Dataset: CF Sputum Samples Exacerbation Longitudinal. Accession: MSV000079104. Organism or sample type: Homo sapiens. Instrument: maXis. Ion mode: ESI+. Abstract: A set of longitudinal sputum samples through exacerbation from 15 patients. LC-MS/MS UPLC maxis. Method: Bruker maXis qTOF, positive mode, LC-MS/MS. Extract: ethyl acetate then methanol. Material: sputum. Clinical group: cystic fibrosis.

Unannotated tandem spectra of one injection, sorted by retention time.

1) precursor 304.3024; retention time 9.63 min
strong (>30%): 91.0557 149.0442 195.1351 212.2408 231.0914 304.3047
medium (5-30%): 246.2161

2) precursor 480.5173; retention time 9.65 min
strong (>30%): 480.5184
medium (5-30%): 102.0977 199.0972 209.1277 223.0991 240.9266 249.1101 256.2668 258.9299 266.1044 271.2816 272.0524 284.2933 285.3144 312.3346 315.1689 339.9273 342.8433 343.1308 382.8417 413.2632 413.3603 441.2924 473.1472 478.0168 478.2867 478.9746
weak (<5%): 162.9475

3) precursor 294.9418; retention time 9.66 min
strong (>30%): 90.9779 157.0777 158.9651 186.1202 237.1114 278.1558

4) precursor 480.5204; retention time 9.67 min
strong (>30%): 480.5196
medium (5-30%): 126.1350 140.9664 162.9457 193.0888 223.0991 256.2678 257.2705 266.1693 268.0624 277.1079 284.3034 298.3107 300.8908 322.8646 422.8664 425.3460 430.8804 441.2905 453.2399 463.2172
weak (<5%): 312.0990 338.8751 390.8543 412.8506 434.2331 477.2644 478.3215

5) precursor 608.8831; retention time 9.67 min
strong (>30%): 200.9548
medium (5-30%): 133.0885 135.0098 201.9464 226.9543 249.1886 250.1823 265.9771 268.9951 270.3154 270.9834 283.2722 302.8756 308.9042 315.9077 336.9369 376.8877 407.9601 454.4992 457.2740 468.8885 477.2557 482.7977 497.8379 524.8329 533.4302 574.8468 607.3740

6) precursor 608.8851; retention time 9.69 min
strong (>30%): 200.9555
medium (5-30%): 158.9656 196.1121 197.9727 201.9548 202.9970 226.9518 249.1609 255.2377 263.2519 265.9633 270.9866 283.2708 298.8747 336.7900 336.9360 339.1535 390.8504 398.8863 404.9188 428.8173 514.4620 558.8930 577.2686 605.4088 606.8885 607.3445 607.3838

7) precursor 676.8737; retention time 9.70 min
strong (>30%): 184.0753 200.9539 336.9314
medium (5-30%): 134.9982 185.0763 192.1248 226.9460 265.9637 268.9429 270.9781 291.8902 300.8977 337.0530 337.0969 362.9307 389.1878 397.2424 408.8570 480.2429 480.8144 534.5063 586.3605 641.4312 642.9593 645.3636 674.3743 674.7930 674.9326

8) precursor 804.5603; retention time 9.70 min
strong (>30%): 121.1057 127.1518 135.0028 158.9702 184.0766 226.9535 378.9189 406.9558 466.8947 530.8730 531.8915 534.8745 605.5507 620.6345 622.4876 622.7781 625.5128 663.8109 704.6514 745.4818 749.5386 760.5553 801.5795 801.6602 804.5650
medium (5-30%): 153.1761 186.0795 574.7800

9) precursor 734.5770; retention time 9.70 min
strong (>30%): 184.0754
medium (5-30%): 145.0334 185.0752 200.9605 226.9563 228.9544 242.9356 243.9479 249.1823 253.1089 257.9317 310.9083 336.9372 339.1462 343.1935 366.8558 378.9189 391.9213 465.2154 492.8239 538.5769 543.8411 555.1166 571.2689 591.5694 592.5807 695.4921 734.5719

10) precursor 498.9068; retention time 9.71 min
strong (>30%): 158.9657 226.9548
medium (5-30%): 90.9779 116.0521 135.0074 172.1178 205.0836 228.9303 237.1114 241.1986 266.8744 268.2962 282.1799 294.9345 298.9201 301.8997 302.8895 322.8681 324.8846 330.9101 420.8267 455.3269 471.2055 480.5439 496.3248 496.5485 496.8304 497.2328

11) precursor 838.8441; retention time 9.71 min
strong (>30%): 184.0759 226.9518 294.9461 362.9293 430.9203 498.9013
medium (5-30%): 135.0005 146.9838 185.0849 207.9952 352.9174 431.0043 514.8774 570.2134 607.8302 640.7711 641.7689 643.2268 657.1464 666.4971 667.2919 678.8108 729.6247 736.2951 748.4958 768.4882 768.5840 835.6356

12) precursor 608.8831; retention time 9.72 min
strong (>30%): 200.9553 201.9577 336.9347
medium (5-30%): 123.1113 129.9912 135.0005 158.9615 203.0764 226.9538 248.0934 268.9821 269.8445 270.9866 282.3236 305.1485 323.1149 328.8966 336.1804 371.1299 373.2147 377.2394 425.1490 476.8688 511.2890 521.5917 565.3668 576.9052 606.4326

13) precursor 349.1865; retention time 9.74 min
strong (>30%): 332.1494 349.1833
medium (5-30%): 109.0286 173.0984 204.0930 261.1862 346.9533 347.2503 347.3427

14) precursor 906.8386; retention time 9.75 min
strong (>30%): 226.9532 430.9187 431.9256 498.9041 768.6114 772.5148
medium (5-30%): 132.9825 158.9715 184.0773 184.0975 185.0817 200.9436 327.1809 362.9272 406.9558 476.9036 502.5024 502.8638 566.8990 616.5706 711.3289 740.5458 769.6162 776.5830 794.5944 809.8419 842.6202 872.5513

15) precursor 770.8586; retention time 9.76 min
strong (>30%): 184.0748 226.9539
medium (5-30%): 146.9839 150.1298 164.0088 165.0139 175.1204 184.0030 207.9952 286.9977 294.9376 294.9687 362.2655 362.9312 363.9360 430.9088 498.9212 542.8344 609.6912 627.5424 631.5259 709.5290 710.5142 721.4925 725.4913 729.4958 767.8339 768.5887

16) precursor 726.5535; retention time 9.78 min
strong (>30%): 164.0118 184.0759 585.5291 586.5291 666.4882 681.4730
medium (5-30%): 127.1496 149.1316 165.0048 169.1878 265.2545 271.9835 279.2788 305.2772 315.2820 361.2761 364.2599 365.2642 379.2482 386.1940 388.9798 397.4051 439.2407 459.8438 538.7894 572.8778 660.5333 680.4840

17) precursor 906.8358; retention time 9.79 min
strong (>30%): 226.9583 247.1320 362.9332 363.9341 430.9149 634.8803 702.8596 712.6246 758.2409 768.5897 769.5500 770.5129 834.7272 859.7710
medium (5-30%): 135.0074 205.0865 404.9188 413.2713 431.9318 467.5277 500.9110 522.8879 567.8947 747.2549 750.7844 767.5913 768.7441 772.5306

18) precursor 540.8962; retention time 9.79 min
strong (>30%): 135.0023 174.9603 200.9540 202.9573 226.9552 298.0323
medium (5-30%): 90.9760 129.9904 137.0105 158.9640 162.9431 195.1073 199.1449 202.9042 268.9592 270.9965 298.8781 310.9258 321.1646 331.9934 390.8583 404.8508 495.2524 499.2865 502.5032 507.2918 538.5996 539.3065

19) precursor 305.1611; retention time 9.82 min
strong (>30%): 91.0552 212.2426 247.1852 262.1198 305.1578
medium (5-30%): 213.2345

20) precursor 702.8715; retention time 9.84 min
strong (>30%): 184.0748 226.9548 337.2735
medium (5-30%): 107.0891 109.1097 123.1135 146.9837 150.1298 229.9342 239.1691 264.2740 279.2742 280.2818 282.2885 294.9402 338.2804 362.9295 364.2621 430.9103 439.3241 477.2122 478.8396 520.5152 559.5135 559.5200 640.4587 682.5734 683.5844

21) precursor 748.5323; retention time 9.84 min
strong (>30%): 184.0755 705.4859 748.5347
medium (5-30%): 117.0684 158.9640 164.0083 226.9517 270.9797 289.2949 295.9402 330.2732 336.9355 361.2776 362.2770 392.2858 404.9245 466.5213 585.5182 586.5520 605.5757 608.5153 677.4426 706.4876 707.4854 710.3911 746.5159 746.6044 746.8578

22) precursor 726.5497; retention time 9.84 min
strong (>30%): 97.0675 127.1496 146.9813 164.0105 183.2129 184.0759 226.9556 242.9263 315.9431 337.2755 340.8636 350.9013 361.2758 362.2696 560.5158 585.5227 666.4907 667.4950 681.4819 682.4453 683.5146 698.4996 722.5502 723.5079 723.5720 723.6752 724.5663 726.5487

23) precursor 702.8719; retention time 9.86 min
strong (>30%): 184.0768 226.9520 264.2700 337.2786
medium (5-30%): 97.0714 135.1185 158.9816 227.9571 265.2741 280.2817 282.2819 294.9416 306.2934 314.2862 338.2764 339.2896 362.9299 364.2651 430.9246 444.3608 445.3388 490.8730 502.5038 503.5128 520.5052 541.2637 560.5221 682.5480

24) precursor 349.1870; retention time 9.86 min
strong (>30%): 349.1846
medium (5-30%): 164.9384 210.0583 217.0468 242.0400 292.1555 336.1658 347.1869

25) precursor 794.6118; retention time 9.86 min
strong (>30%): 184.0752 226.9563 723.5501
medium (5-30%): 124.9999 148.9397 158.9615 164.0068 200.9577 249.0755 253.0931 298.2007 336.9252 341.3121 368.2332 409.1629 502.8862 503.4978 509.8321 524.8329 601.8052 606.5776 722.5587 722.5906 724.5730 725.5535 735.5252 737.5480 790.1407

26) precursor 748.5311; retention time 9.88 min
strong (>30%): 158.9669 184.0750 361.2746 705.4969 748.5367
medium (5-30%): 135.1119 164.0137 165.0176 237.1052 287.2405 295.9436 333.9399 336.9303 339.2928 340.9261 390.2821 404.9155 467.5535 586.5306 607.5228 609.5270 611.5366 703.4564 706.4846 708.5344 709.3909 746.5511 746.8457

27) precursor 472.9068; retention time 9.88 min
strong (>30%): 122.0734 135.0035 163.0727 197.0748 200.9506 471.3244
medium (5-30%): 129.9907 130.9955 158.9665 178.9148 201.9492 240.9328 264.1213 281.9025 287.9459 288.0370 300.8805 341.1650 352.8576 388.8385 403.2346

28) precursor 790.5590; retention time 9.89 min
strong (>30%): 98.9867 120.9655 130.1609 136.1243 184.0787 194.9989 221.1266 226.9551 227.9617 285.2236 294.9516 301.9032 311.9288 361.2927 379.9074 399.2163 430.9286 465.3442 569.3108 603.5352 609.8043 643.2470 657.7690 722.5573 722.6340 735.5177 790.5698
medium (5-30%): 158.9601

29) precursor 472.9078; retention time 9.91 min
strong (>30%): 129.9907 132.9595 135.0070 158.9590 172.1257 200.9499 223.1318 226.9562 280.9243 339.1682 362.8643 398.8784 413.3239 414.2794 470.3980 471.3423
medium (5-30%): 312.8765 323.8559 375.2590

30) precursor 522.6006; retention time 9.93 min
strong (>30%): 522.6025
medium (5-30%): 116.0521 182.8951 184.8869 205.0580 221.0763 252.9697 270.3122 277.1841 282.3370 295.1533 338.9117 362.3451 385.1827 408.0285 412.8506 439.8165 461.9032 517.5588 519.7752 520.2717 520.5786
weak (<5%): 279.3221 331.9173 333.1912 420.8186 479.5541 506.5838

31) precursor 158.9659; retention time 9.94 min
strong (>30%): 146.0851 156.0890
medium (5-30%): 146.5352

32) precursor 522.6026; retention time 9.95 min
strong (>30%): 522.6010
medium (5-30%): 141.1624 181.9543 201.2258 238.1207 252.8779 289.1798 317.2037 322.8789 325.1645 386.1940 400.8642 447.8455 464.5203 479.3188 497.8468 503.4174
weak (<5%): 283.3244 325.6563 353.8789 385.8734 393.1279 405.0710 460.8601 516.0477 519.6345

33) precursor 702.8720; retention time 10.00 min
strong (>30%): 158.9646 226.9536 337.2753 362.9263
medium (5-30%): 109.1035 122.1064 123.1224 184.0777 184.1029 191.1826 227.9617 261.2625 263.2456 266.2830 269.0670 279.1458 279.2673 294.9406 338.2820 339.2863 364.2654 364.3026 365.2699 365.2841 430.9217 453.8163 559.5112 560.5143

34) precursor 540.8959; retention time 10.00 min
strong (>30%): 200.9525
medium (5-30%): 107.9714 129.9893 135.0110 197.9792 202.9601 218.9332 226.9472 230.9241 246.9099 253.1090 264.2632 270.9783 273.0743 290.9050 337.3052 339.1572 351.1624 402.8550 487.3299 537.3952 537.5907 537.6398 538.3553 538.5921 538.6442 538.7155 539.3215

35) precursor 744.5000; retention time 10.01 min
strong (>30%): 184.0748 200.9558 226.9514 336.9313 744.5027
medium (5-30%): 120.9677 132.9916 135.0005 155.1803 158.9650 164.0057 165.0151 205.0865 270.9820 293.2860 333.9654 337.9305 362.8643 417.2539 457.1421 472.9265 601.5220 605.5568 606.5540 683.5092 703.4915 704.4754 740.5783

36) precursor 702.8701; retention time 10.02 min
strong (>30%): 226.9557 337.2748
medium (5-30%): 91.0576 95.0895 147.1164 149.1316 158.9626 175.0809 184.0747 193.1607 205.1064 205.1577 216.9207 217.2022 233.1503 243.9480 261.2151 266.2928 279.2698 294.9437 308.2854 338.2795 339.2889 362.9268 364.2610 430.9246 434.8989 560.5268

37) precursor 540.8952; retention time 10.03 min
strong (>30%): 135.0081 158.9671 200.9545 537.5817
medium (5-30%): 107.9673 129.9872 132.9893 166.0649 197.9839 201.9577 207.0606 226.9580 229.1261 254.2833 265.1054 267.0565 286.3036 290.8914 323.3511 324.3611 336.9373 339.1572 345.2021 398.8863 471.2703 530.8226 538.5852 538.6182

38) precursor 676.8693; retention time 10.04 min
strong (>30%): 135.0085 150.1249 184.0786 200.9553 226.9541 270.9844 336.9273
medium (5-30%): 140.1734 140.9568 201.9577 265.9454 268.9495 297.0231 317.2108 339.0107 368.7604 381.3129 472.9308 481.8597 521.2145 525.8730 537.2430 550.8158 589.8016 608.8561 638.8682 673.6562 674.5191

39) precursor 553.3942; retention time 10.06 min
strong (>30%): 313.1853 551.6300 553.3955
medium (5-30%): 135.0028 140.9615 147.0899 158.9665 200.9577 215.9691 216.9241 223.0931 226.9502 263.2067 263.8982 295.1977 298.3485 301.2085 314.1878 315.1866 342.8470 385.1856 467.5449 478.5174 492.5500 550.6344 551.2409 551.3503 551.3904

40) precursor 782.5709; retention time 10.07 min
strong (>30%): 184.0756 226.9545
medium (5-30%): 104.1125 125.0012 132.9870 146.9830 242.9326 281.8690 371.1606 378.9097 465.9454 466.8704 470.0139 481.2422 503.8998 534.8430 534.8792 552.5875 599.5036 624.2840 647.3369 649.8864 651.2418 657.8303 723.4917 724.4969 780.5721 782.5825

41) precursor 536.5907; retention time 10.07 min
strong (>30%): 536.5878
medium (5-30%): 129.9891 151.1361 158.9665 165.0560 172.1152 200.9496 226.9605 230.9311 265.9616 270.3145 284.3000 293.1497 313.8806 323.3475 357.1398 369.4028 391.8583 402.4118 469.3454 488.8600 533.3154 533.4165 534.4052
weak (<5%): 203.2182 227.0132 398.8863 476.6646

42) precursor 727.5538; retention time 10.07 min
strong (>30%): 137.1293 162.9457 197.0832 226.9532 243.9467 337.2765 338.2815 339.2926 362.2807 390.2728 390.2972 441.3119 464.3120 585.5255 586.5338 666.4737 682.4926
medium (5-30%): 107.0864 109.1035 121.1013 165.0102 261.2634 265.2545 268.9462 310.3225 330.2849 386.2371 501.3654

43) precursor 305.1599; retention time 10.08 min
strong (>30%): 91.0576 92.0593 212.2393 239.1383 277.0748 305.1619
medium (5-30%): 212.1750 248.1279 249.1007 258.1555 290.1791

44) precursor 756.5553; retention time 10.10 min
strong (>30%): 184.0742 363.2889 698.4921 756.5461
medium (5-30%): 119.0839 135.0051 135.1162 174.9361 200.9491 216.9266 226.9559 253.2578 294.9379 330.8956 339.3041 361.2851 369.8849 391.3148 405.1912 420.8880 425.1860 488.8864 553.0741 611.5240 614.5591 615.5898 694.5236 753.8195

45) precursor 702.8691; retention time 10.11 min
strong (>30%): 184.0760 226.9537 337.2773 362.9322
medium (5-30%): 110.1057 150.1334 155.0068 158.9624 163.1518 193.0832 226.9875 263.2413 294.9424 337.1188 338.2769 339.2898 340.2944 364.2643 373.2455 430.9134 438.2929 479.1227 502.8728 560.5173 561.5686 571.5306 699.3942 700.3524

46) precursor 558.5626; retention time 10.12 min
strong (>30%): 216.9244 558.5640
medium (5-30%): 119.0882 130.9978 158.9669 169.0377 197.0804 200.9565 217.9185 218.9215 219.0982 226.9551 242.9077 251.0835 298.9091 308.9095 329.1313 330.8943 342.2172 348.9075 382.8690 398.8757 420.8472 457.2400 460.2451 470.8298 555.4735 556.4695

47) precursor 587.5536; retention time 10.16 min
strong (>30%): 226.9515 587.5537
medium (5-30%): 103.0148 158.9634 159.9642 218.9156 223.1288 225.1071 249.1666 255.9348 265.1216 265.9551 270.0472 274.9059 307.1578 323.8666 329.1710 336.9398 399.2521 433.4000 475.3403 478.8832 519.3442 584.8917 585.2719 585.3827 585.4982 585.8884

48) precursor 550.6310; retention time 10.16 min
strong (>30%): 550.6352
medium (5-30%): 140.9615 156.1710 200.9525 208.9435 216.9237 222.9505 223.1021 226.9592 230.9251 235.1328 239.9607 254.2787 277.9003 310.3365 312.1799 313.1833 388.8582 402.8510 427.7547 442.0690 447.2477 464.5289 477.3166 492.5544 548.3663 548.3990 548.6180

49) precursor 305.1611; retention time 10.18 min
strong (>30%): 91.0557 92.0574 212.2378

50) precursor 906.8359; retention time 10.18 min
strong (>30%): 226.9525 362.9262 430.9169 768.5679
medium (5-30%): 90.9741 238.9629 265.9551 283.0197 286.9943 319.2344 363.9304 381.3129 404.9268 431.9158 498.9053 565.8118 703.4506 735.8524 756.3351 768.4812 769.5887 770.5251 770.5363 771.5052 797.7504 798.2508 818.8037 839.5026

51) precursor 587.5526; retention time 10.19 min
strong (>30%): 158.9655 587.5592
medium (5-30%): 223.0961 226.9666 227.9557 232.0576 235.1266 249.9149 252.1537 255.1172 264.1569 265.9648 298.9229 302.8410 322.3427 344.9322 382.3163 387.8698 433.2632 451.0859 451.8598 460.3347 483.2220 490.2912 496.8348 499.4555 546.5317 554.3666
